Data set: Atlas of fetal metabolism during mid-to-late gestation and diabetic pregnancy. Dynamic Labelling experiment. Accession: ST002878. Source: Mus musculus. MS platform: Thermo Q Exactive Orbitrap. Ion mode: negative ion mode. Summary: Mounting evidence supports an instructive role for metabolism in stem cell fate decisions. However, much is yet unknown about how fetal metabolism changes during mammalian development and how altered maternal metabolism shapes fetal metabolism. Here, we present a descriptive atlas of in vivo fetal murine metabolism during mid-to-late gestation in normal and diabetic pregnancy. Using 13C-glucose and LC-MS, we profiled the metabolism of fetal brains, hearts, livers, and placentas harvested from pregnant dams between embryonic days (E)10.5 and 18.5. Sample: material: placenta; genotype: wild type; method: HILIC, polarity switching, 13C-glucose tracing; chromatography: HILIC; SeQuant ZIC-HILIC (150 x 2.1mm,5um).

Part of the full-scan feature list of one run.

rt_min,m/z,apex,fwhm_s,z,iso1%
15.94,322.841,3.5e4,17,-,-
15.94,343.817,3.3e4,24,-,-
15.94,478.725,3.2e4,14,-,-
15.94,636.684,3.2e4,14,-,-
15.94,616.636,3.2e4,14,-,-
15.94,643.607,3.0e4,14,-,-
15.94,497.703,3.0e4,14,-,-
15.94,460.752,3.0e4,24,-,-
15.94,403.781,2.9e4,14,-,-
15.94,84.008,2.8e4,55,-,-
15.94,260.905,2.8e4,14,-,-
15.94,558.709,2.7e4,21,-,-
15.94,196.905,2.7e4,17,-,-
15.94,188.902,2.6e4,14,-,-
15.94,541.693,2.6e4,14,-,-
15.94,420.798,2.6e4,24,-,-
15.94,966.412,2.6e4,17,-,-
15.94,373.788,2.5e4,14,-,-
15.94,222.020,2.4e4,28,-,-
15.94,563.675,2.4e4,21,-,-
15.94,834.534,2.4e4,17,-,-
15.94,546.671,2.4e4,17,-,-
15.94,455.734,2.3e4,17,-,-
15.94,292.191,2.3e4,377,-,-
15.94,408.760,2.1e4,24,-,-
15.94,658.666,2.0e4,21,-,-
15.94,280.849,1.8e4,14,-,-
15.94,796.579,1.8e4,14,-,-
15.94,776.530,1.8e4,21,-,-
15.94,765.544,1.4e4,21,-,-
15.94,638.683,1.4e4,14,-,-
16.00,439.739,1.5e5,17,-,-
16.00,614.638,1.3e5,21,-,-
16.00,652.594,1.3e5,21,-,-
16.00,236.848,1.1e5,17,-,-
16.00,125.958,1.1e5,31,-,-
16.00,495.705,9.1e4,17,-,-
16.00,788.507,9.0e4,14,-,-
16.00,236.870,8.6e4,17,-,-
16.00,790.505,7.4e4,14,-,-
16.00,926.419,7.3e4,14,-,-
16.00,577.650,7.0e4,14,-,-
16.00,516.680,6.9e4,21,-,-
16.00,928.417,6.5e4,14,-,-
16.00,674.640,6.4e4,14,-,-
16.00,752.550,5.4e4,17,-,-
16.00,576.682,5.4e4,14,-,-
16.00,141.953,5.2e4,28,-,-
16.00,539.694,4.8e4,14,-,-
16.00,890.461,4.8e4,14,-,-
16.00,706.561,4.6e4,14,-,-
16.00,81.969,4.4e4,31,-,-
16.00,676.638,4.2e4,14,-,-
16.00,116.964,4.0e4,21,-,-
16.00,872.490,3.9e4,21,-,-
16.00,579.649,3.8e4,14,-,-
16.00,844.474,3.7e4,14,-,-
16.00,846.473,3.6e4,14,-,-
16.00,97.964,3.3e4,21,-,-
16.00,366.793,3.3e4,14,-,-
16.00,572.646,3.2e4,14,-,-
16.00,968.411,3.1e4,14,-,-
16.00,850.508,3.1e4,17,-,-
16.00,232.904,3.0e4,21,-,-
16.00,852.506,2.8e4,14,-,-
16.00,396.795,2.7e4,17,-,-
16.00,754.552,2.7e4,17,-,-
16.00,139.980,2.4e4,17,-,-
16.00,362.794,2.3e4,24,-,-
16.00,892.462,2.2e4,14,-,-
16.00,210.925,2.1e4,48,-,-
16.00,150.958,2.1e4,24,-,-
16.00,134.924,2.0e4,31,-,-
16.00,361.789,2.0e4,14,-,-
16.00,699.588,1.9e4,17,-,-
16.00,236.124,1.8e4,165,-,-
16.00,117.953,1.8e4,24,-,-
16.00,836.532,1.8e4,21,-,-
16.00,144.953,1.8e4,24,-,-
16.00,464.725,1.3e4,17,-,-
16.06,634.621,1.4e5,24,1,16
16.06,912.443,6.0e4,21,-,-
16.06,774.531,5.4e4,21,-,-
16.06,561.676,4.5e4,24,-,-
16.06,736.576,3.8e4,21,-,-
16.06,160.941,3.5e4,24,-,-
16.06,828.500,3.5e4,21,-,-
16.06,692.586,3.1e4,21,-,-
16.06,712.563,3.0e4,14,-,-
16.06,830.499,2.8e4,21,-,-
16.06,617.643,2.3e4,21,-,-
16.06,898.466,1.9e4,21,-,-
16.06,952.435,1.7e4,17,-,-
16.12,690.587,4.3e4,21,-,-
16.12,874.488,3.9e4,17,-,-
16.12,638.617,2.1e4,21,-,-
16.12,950.434,2.0e4,21,-,-
16.12,194.936,1.9e4,24,-,-
16.12,195.050,1.2e4,185,-,-
16.12,253.144,1.1e4,24,-,-
